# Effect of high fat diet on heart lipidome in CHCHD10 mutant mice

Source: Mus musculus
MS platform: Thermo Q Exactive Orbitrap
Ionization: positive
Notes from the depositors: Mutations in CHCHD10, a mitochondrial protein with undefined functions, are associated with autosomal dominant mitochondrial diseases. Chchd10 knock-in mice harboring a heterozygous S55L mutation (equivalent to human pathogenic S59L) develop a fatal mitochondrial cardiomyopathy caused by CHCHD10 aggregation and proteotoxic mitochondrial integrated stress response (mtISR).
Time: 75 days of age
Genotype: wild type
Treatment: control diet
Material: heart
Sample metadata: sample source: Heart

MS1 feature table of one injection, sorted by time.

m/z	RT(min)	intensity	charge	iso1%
342.336	5.93	7.3e5	1	18
518.321	5.95	3.3e6	1	27
270.315	5.95	9.9e5	1	20
776.572	5.97	2.6e5	1	44
450.357	5.99	1.6e6	1	32
475.297	5.99	2.4e5	1	46
624.467	6.01	7.1e5	1	38
256.299	6.01	5.8e5	1	19
483.286	6.01	2.6e5	1	29
572.370	6.03	4.3e6	1	35
316.284	6.03	9.8e5	1	18
732.546	6.03	3.9e5	1	38
338.266	6.03	3.8e5	1	24
594.352	6.03	3.7e5	1	30
368.352	6.05	1.3e6	1	29
556.303	6.07	3.4e5	-	-
580.441	6.09	6.2e5	1	29
567.354	6.09	5.1e5	1	34
552.384	6.09	4.5e5	-	-
446.374	6.09	3.4e5	-	-
606.307	6.09	2.7e5	-	-
560.310	6.11	4.7e6	1	29
629.314	6.11	6.4e5	1	21
688.519	6.11	6.0e5	1	42
1043.702	6.13	1.1e6	-	-
1065.683	6.13	6.4e5	-	-
399.357	6.13	3.2e5	-	-
1039.667	6.15	5.6e6	1	48
478.327	6.15	3.6e6	1	34
580.360	6.15	1.3e6	-	-
778.994	6.15	8.1e5	-	-
504.343	6.15	5.9e5	1	28
638.277	6.15	5.7e5	-	-
536.415	6.15	5.2e5	-	-
576.279	6.15	2.6e5	-	-
515.312	6.17	1.2e6	2	61
1098.628	6.17	1.1e6	-	-
644.493	6.17	1.1e6	-	-
1029.625	6.19	3.7e6	1	67
445.371	6.19	2.5e6	-	-
765.986	6.19	2.3e6	2	73
651.444	6.19	7.2e5	-	-
462.297	6.19	6.7e5	-	-
524.299	6.19	5.5e5	-	-
459.246	6.19	2.7e5	-	-
586.308	6.21	1.5e6	1	38
580.291	6.21	1.0e6	-	-
482.405	6.21	6.2e5	-	-
627.407	6.21	5.9e5	-	-
619.272	6.21	4.2e5	-	-
603.298	6.22	1.2e6	1	18
452.373	6.24	1.2e6	-	-
600.466	6.24	1.2e6	1	39
594.374	6.24	8.4e5	-	-
530.323	6.24	7.1e5	-	-
1046.711	6.26	5.3e6	1	49
620.370	6.26	3.4e5	-	-
1023.724	6.28	8.9e5	-	-
1062.686	6.28	7.9e5	1	55
692.308	6.28	5.0e5	-	-
613.351	6.28	4.9e5	-	-
512.389	6.28	4.7e5	-	-
1079.771	6.30	4.0e6	1	63
1056.783	6.30	1.3e6	-	-
527.385	6.30	1.1e6	-	-
346.332	6.30	9.3e5	-	-
1015.742	6.30	7.1e5	-	-
1078.762	6.30	5.1e5	-	-
1095.745	6.30	5.0e5	-	-
684.504	6.30	4.9e5	-	-
571.358	6.30	4.4e5	-	-
1037.725	6.30	4.4e5	-	-
671.337	6.30	3.5e5	-	-
510.337	6.30	3.2e5	-	-
1072.727	6.32	4.0e6	1	47
548.370	6.32	4.0e6	1	29
1043.701	6.32	2.6e6	1	57
595.316	6.32	1.6e6	1	29
556.440	6.32	1.0e6	-	-
1065.683	6.32	8.6e5	1	82
1049.736	6.32	7.8e5	-	-
636.357	6.32	7.2e5	-	-
550.351	6.32	6.5e5	-	-
1088.700	6.32	5.4e5	-	-
570.456	6.32	4.9e5	-	-
620.391	6.32	3.3e5	-	-
619.367	6.34	1.2e6	-	-
511.388	6.34	9.2e5	-	-
286.310	6.34	6.5e5	-	-
566.347	6.34	6.2e5	-	-
526.431	6.34	5.4e5	-	-
629.315	6.34	4.7e5	-	-
1004.665	6.36	7.8e5	1	46
388.342	6.36	7.0e5	-	-
997.620	6.36	4.7e5	1	67
612.323	6.36	4.6e5	-	-
1026.648	6.36	4.3e5	-	-
617.297	6.36	3.9e5	-	-
636.422	6.36	2.4e5	-	-
667.374	6.38	8.7e5	1	26
982.682	6.38	7.5e5	1	48
975.639	6.38	5.7e5	-	-
509.302	6.38	3.6e5	-	-
557.444	6.38	3.3e5	-	-
371.101	6.38	3.1e5	-	-
480.157	6.38	2.6e5	-	-
476.274	6.40	3.9e6	1	25
436.281	6.40	8.0e5	1	40
313.273	6.40	7.6e5	1	15
907.577	6.40	5.7e5	1	41
492.248	6.40	5.5e5	1	32
463.130	6.40	5.3e5	1	25
598.384	6.40	3.8e5	1	27
445.119	6.40	3.5e5	1	41
507.286	6.40	2.7e5	-	-
621.332	6.42	3.2e6	1	35
512.415	6.42	1.2e6	1	27
498.256	6.42	9.8e5	1	28
496.398	6.42	9.5e5	-	-
643.314	6.42	8.4e5	1	36
686.504	6.42	2.6e5	-	-
392.313	6.46	1.0e6	1	30
415.388	6.48	1.1e6	1	22
940.636	6.48	5.7e5	1	47
564.365	6.48	5.3e5	1	34
309.326	6.48	4.0e5	1	23
962.618	6.48	3.4e5	1	55
497.402	6.48	2.7e5	-	-
538.349	6.50	2.6e6	1	29
531.315	6.50	1.9e6	1	22
408.286	6.50	8.9e5	1	27
666.432	6.50	6.4e5	1	38
622.407	6.50	3.7e5	1	39
1039.641	6.50	3.3e5	1	50
354.336	6.50	2.6e5	1	33
973.695	6.52	4.1e6	1	57
525.308	6.52	2.7e6	-	-
995.677	6.52	2.2e6	1	49
469.341	6.52	1.5e6	1	22
346.333	6.52	1.0e6	1	22
540.366	6.52	1.0e6	1	24
1017.658	6.52	7.7e5	1	61
508.327	6.52	7.3e5	-	-
1030.680	6.52	5.1e5	1	51
972.689	6.52	5.0e5	-	-
1008.698	6.52	3.9e5	1	42
1037.724	6.52	3.7e5	1	70
547.289	6.52	3.6e5	-	-
1015.742	6.52	3.6e5	1	53
593.286	6.52	3.4e5	-	-
1033.631	6.52	3.1e5	1	37
599.302	6.52	3.0e5	-	-
994.672	6.52	2.9e5	-	-
486.345	6.54	4.4e6	-	-
966.651	6.54	2.8e6	1	48
336.325	6.54	2.5e6	1	24
468.389	6.54	1.4e6	1	26
988.632	6.54	1.2e6	1	54
376.318	6.54	9.4e5	1	26
1010.613	6.54	5.2e5	1	35
319.299	6.54	4.3e5	1	29
392.292	6.54	3.4e5	-	-
1011.648	6.54	3.0e5	-	-
983.687	6.54	2.5e5	-	-
548.370	6.56	4.3e6	1	36
502.289	6.56	4.3e6	1	25
518.265	6.56	9.7e5	1	24
462.297	6.56	5.4e5	1	28
959.606	6.56	5.2e5	1	58
339.289	6.56	4.3e5	1	30
399.394	6.56	4.2e5	1	26
981.588	6.56	3.1e5	1	44
524.272	6.57	7.4e5	1	30
532.337	6.57	3.8e5	1	20
782.568	6.57	2.5e5	1	80
502.326	6.59	2.9e6	1	28
518.300	6.59	1.3e6	1	27
806.567	6.59	4.9e5	1	47
760.583	6.59	4.7e5	1	48
834.599	6.59	4.6e5	1	57
810.599	6.59	4.3e5	1	58
438.378	6.59	3.6e5	-	-
902.814	6.59	3.5e5	1	51
876.799	6.59	3.3e5	1	57
1087.678	6.59	3.2e5	1	82
758.568	6.59	2.5e5	-	-
583.323	6.61	5.1e6	1	32
1109.660	6.61	4.7e5	1	53
639.287	6.61	3.1e5	1	30
1102.615	6.61	2.9e5	1	56
598.452	6.61	2.8e5	1	32
601.334	6.63	3.5e6	1	28
623.316	6.63	2.3e6	1	31
714.468	6.63	1.2e6	1	48
341.304	6.63	8.9e5	1	26
645.297	6.63	6.7e5	1	30
312.362	6.63	3.3e5	1	23
536.370	6.65	4.3e5	1	31
742.500	6.65	3.8e5	1	60
647.348	6.65	3.8e5	1	38
735.397	6.65	3.5e5	1	49
424.362	6.67	1.0e6	1	26
407.336	6.67	3.2e5	1	19
1061.563	6.67	3.2e5	1	60
719.423	6.67	2.9e5	1	47
697.360	6.69	4.3e6	1	38
724.409	6.69	3.9e6	1	43
681.342	6.69	2.0e6	-	-
526.313	6.69	1.5e6	1	28
710.393	6.69	1.4e6	1	36
696.380	6.69	1.2e6	-	-
695.357	6.69	8.4e5	-	-
581.241	6.69	4.6e5	1	26
548.294	6.69	3.8e5	1	32
792.409	6.69	3.7e5	1	42
658.509	6.69	3.1e5	-	-
659.286	6.71	5.3e6	1	34
675.260	6.71	5.0e6	1	37
426.357	6.71	4.6e6	1	26
352.320	6.71	3.3e6	1	21
700.313	6.71	1.3e6	1	44
335.294	6.71	6.6e5	1	24
374.302	6.71	6.6e5	1	26
680.347	6.71	3.6e5	-	-
597.333	6.71	3.6e5	1	31
397.378	6.71	3.4e5	1	24
664.473	6.71	2.5e5	2	61
358.367	6.75	2.8e6	1	23
506.360	6.75	2.5e6	1	32
425.266	6.75	1.5e6	1	29
403.284	6.75	5.4e5	1	29
420.310	6.75	4.5e5	1	27
504.341	6.75	3.8e5	1	28
357.256	6.75	2.4e5	1	17
482.360	6.77	6.0e6	1	27
441.239	6.77	1.2e6	1	30
509.302	6.77	6.0e5	1	27
487.320	6.77	3.0e5	1	42
452.373	6.79	5.0e6	1	31
623.348	6.79	1.0e6	1	34
532.337	6.79	7.9e5	1	27
645.330	6.79	2.6e5	-	-
324.289	6.81	5.6e5	1	21
363.310	6.81	4.8e5	1	21
380.337	6.81	4.8e5	1	26
614.483	6.81	3.6e5	1	36
460.280	6.92	2.5e6	1	23
508.376	6.92	1.9e6	1	29
482.262	6.92	1.0e6	1	24
650.439	6.92	9.0e5	1	38
536.371	6.92	6.2e5	1	27
513.319	6.92	5.3e5	1	30
535.300	6.92	4.9e5	1	27
495.308	6.92	4.8e5	1	27
476.254	6.92	2.8e5	1	23
693.494	6.94	2.6e5	-	-
336.311	6.98	2.7e5	1	19
535.318	7.02	4.5e5	1	32
649.365	7.02	2.7e5	1	33
513.336	7.04	2.7e5	1	32
468.308	7.06	6.4e5	1	25
464.313	7.08	5.3e6	1	26
454.389	7.08	3.3e6	1	28
486.295	7.08	1.2e6	1	25
508.278	7.08	4.9e5	1	30
420.331	7.12	4.9e5	-	-
298.347	7.14	5.8e6	1	22
284.331	7.18	4.4e6	1	21
546.353	7.18	9.0e5	-	-
511.318	7.22	4.9e5	1	29
489.336	7.22	2.8e5	1	26
550.387	7.26	1.3e6	1	31
270.315	7.26	1.0e6	1	20
751.536	7.26	2.5e5	2	71
472.399	7.31	2.1e6	1	29
916.657	7.31	3.0e5	1	53
327.300	7.33	6.4e5	1	21
480.405	7.33	4.1e5	1	38
587.349	7.33	4.0e5	1	33
565.367	7.33	3.2e5	1	24
377.266	7.35	3.6e5	1	23
344.316	7.35	3.1e5	1	25
498.415	7.39	1.2e6	1	33
872.629	7.41	1.2e6	1	44
608.392	7.41	7.2e5	1	38
537.334	7.41	3.2e5	-	-
496.420	7.41	2.4e5	-	-
604.310	7.43	3.9e5	-	-
355.069	7.43	2.9e5	-	-
667.315	7.43	2.7e5	-	-
628.498	7.43	2.6e5	-	-
854.552	7.43	2.5e5	-	-
622.408	7.45	7.7e5	-	-
781.057	7.45	3.7e5	-	-
582.422	7.45	3.7e5	-	-
691.274	7.45	3.4e5	-	-
625.313	7.45	3.2e5	-	-
808.032	7.47	2.1e6	2	70
554.176	7.47	1.0e6	1	46
371.101	7.47	6.6e5	-	-
552.831	7.47	4.3e5	2	49
687.279	7.47	3.8e5	-	-
487.278	7.47	3.8e5	-	-
506.358	7.49	2.1e6	1	36
1085.689	7.49	2.1e6	1	57
614.340	7.49	1.9e6	1	33
482.324	7.49	1.6e6	1	31
1070.217	7.49	9.8e5	-	-
608.323	7.49	8.5e5	1	23
666.310	7.49	8.3e5	-	-
648.423	7.49	4.6e5	-	-
554.335	7.49	4.5e5	-	-
630.306	7.49	3.7e5	-	-
868.512	7.49	2.6e5	-	-
543.342	7.50	1.0e6	2	82
1154.692	7.50	9.1e5	1	74
551.329	7.50	5.6e5	-	-
810.079	7.50	4.2e5	-	-
375.366	7.50	3.5e5	-	-
828.603	7.52	2.5e6	1	39
679.476	7.52	8.5e5	1	54
647.302	7.52	4.5e5	-	-
1073.747	7.52	4.3e5	-	-
427.389	7.52	3.3e5	-	-
631.329	7.54	1.7e6	1	33
637.339	7.54	3.5e5	-	-
645.331	7.54	3.5e5	-	-
682.327	7.54	3.3e5	-	-
623.411	7.54	3.2e5	-	-
341.304	7.54	3.1e5	-	-
733.437	7.54	3.0e5	-	-
374.362	7.56	1.1e6	-	-
572.367	7.56	8.8e5	1	28
623.349	7.56	8.3e5	1	36
584.473	7.56	3.7e5	-	-
780.556	7.56	3.6e5	-	-
623.289	7.56	3.1e5	1	39
626.296	7.56	2.9e5	-	-
588.342	7.56	2.9e5	-	-
671.345	7.60	4.3e5	1	49
649.364	7.62	1.4e6	1	37
784.577	7.64	3.7e6	1	43
427.282	7.64	3.9e5	1	33
714.535	7.64	3.8e5	1	33
443.255	7.64	3.7e5	1	29
809.577	7.64	3.3e5	1	43
300.289	7.66	6.5e5	1	18
393.297	7.66	2.6e5	-	-
376.318	7.74	5.4e5	-	-
540.446	7.74	3.3e5	1	35
314.341	7.76	3.1e6	1	21
670.510	7.76	5.2e5	1	36
838.598	7.76	2.7e5	-	-
562.326	7.78	1.9e6	1	27
542.261	7.78	5.3e5	1	37
1023.571	7.78	4.5e5	1	68
1005.686	7.78	3.7e5	1	51
348.070	7.78	2.8e5	-	-
650.438	7.78	2.7e5	1	47
963.639	7.80	5.6e6	1	55
985.621	7.80	3.3e6	1	50
526.287	7.80	3.2e6	1	24
520.280	7.80	3.1e6	1	25
464.313	7.80	2.0e6	1	25
1007.603	7.80	1.6e6	1	56
341.304	7.80	1.4e6	1	27
354.336	7.80	1.2e6	1	23
336.325	7.80	6.7e5	1	23
1029.586	7.80	6.3e5	1	63
1001.589	7.80	5.7e5	1	56
1027.668	7.80	5.1e5	1	63
566.276	7.80	4.2e5	1	31
399.394	7.80	2.9e5	1	34
588.258	7.82	4.4e5	1	25
594.275	7.82	3.8e5	-	-
839.100	7.82	3.2e5	-	-
838.557	7.82	2.9e5	-	-
611.265	7.84	4.1e5	1	27
566.381	7.84	3.4e5	1	37
508.339	7.86	7.5e5	1	34
326.305	7.90	9.3e5	1	25
496.420	7.90	3.8e5	1	34
340.393	7.90	3.4e5	1	23
626.483	7.92	3.9e5	1	37
373.211	7.94	5.8e5	1	22
435.182	7.94	3.3e5	1	24
538.387	7.98	9.6e5	1	32
954.672	7.98	3.5e5	1	56
625.365	8.04	5.2e5	1	37
508.376	8.07	9.6e5	1	30
651.380	8.09	1.1e6	1	39
673.362	8.09	3.5e5	1	34
452.395	8.09	3.3e5	1	23
454.389	8.11	6.6e5	1	30
910.646	8.13	3.8e5	1	54
537.333	8.23	4.6e5	1	27
684.525	8.23	3.0e5	1	36
538.387	8.29	5.8e6	1	30
678.470	8.29	4.5e5	1	46
866.620	8.29	4.3e5	1	51
